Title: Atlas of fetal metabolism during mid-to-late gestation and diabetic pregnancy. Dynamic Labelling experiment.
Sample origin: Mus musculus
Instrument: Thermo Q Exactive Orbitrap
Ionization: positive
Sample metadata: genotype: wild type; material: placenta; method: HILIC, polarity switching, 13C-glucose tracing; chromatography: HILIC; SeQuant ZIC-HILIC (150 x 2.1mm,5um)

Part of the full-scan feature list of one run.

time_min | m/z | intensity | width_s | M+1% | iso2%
16.90 | 153.0657 | 3.0e3 | 71 | - | -
16.90 | 105.0702 | 3.0e3 | 75 | - | -
16.95 | 332.8679 | 7.5e3 | 72 | - | -
16.95 | 128.9484 | 6.7e3 | 68 | - | -
16.95 | 528.8014 | 4.8e3 | 75 | - | -
16.95 | 128.9473 | 4.3e3 | 54 | - | -
16.95 | 326.8805 | 4.1e3 | 145 | - | -
16.95 | 96.0240 | 3.4e3 | 27 | - | -
17.01 | 164.9299 | 2.2e4 | 155 | - | -
17.01 | 202.9335 | 8.2e3 | 119 | - | -
17.01 | 266.8964 | 6.9e3 | 58 | - | -
17.01 | 206.9429 | 4.6e3 | 169 | - | -
17.01 | 370.1848 | 3.2e3 | 31 | - | -
17.01 | 120.0557 | 2.8e3 | 24 | - | -
17.07 | 240.9299 | 1.1e4 | 222 | - | -
17.07 | 181.9386 | 9.6e3 | 38 | - | -
17.07 | 112.0758 | 7.2e3 | 31 | - | -
17.07 | 284.9197 | 6.0e3 | 165 | - | -
17.07 | 572.7912 | 5.9e3 | 89 | - | -
17.07 | 277.1791 | 4.1e3 | 64 | - | -
17.07 | 206.0667 | 3.8e3 | 78 | - | -
17.07 | 240.1702 | 3.6e3 | 41 | - | -
17.07 | 197.1281 | 3.4e3 | 41 | - | -
17.07 | 276.1872 | 2.7e3 | 31 | - | -
17.07 | 138.0661 | 2.5e3 | 17 | - | -
17.07 | 91.0951 | 2.5e3 | 27 | - | -
17.12 | 550.8099 | 6.0e3 | 95 | - | -
17.12 | 280.8633 | 3.9e3 | 34 | - | -
17.12 | 185.1534 | 3.8e3 | 24 | - | -
17.12 | 117.0911 | 2.8e3 | 31 | - | -
17.18 | 95.0608 | 1.1e5 | 30 | - | -
17.18 | 366.8686 | 8.0e3 | 99 | - | -
17.18 | 128.0818 | 7.0e3 | 600 | - | -
17.18 | 306.9016 | 4.5e3 | 61 | - | -
17.18 | 272.9144 | 4.3e3 | 85 | - | -
17.18 | 200.9382 | 4.0e3 | 78 | - | -
17.18 | 87.0558 | 3.8e3 | 38 | - | -
17.18 | 185.1171 | 3.6e3 | 162 | - | -
17.18 | 136.1120 | 3.1e3 | 88 | - | -
17.18 | 223.0958 | 3.1e3 | 41 | - | -
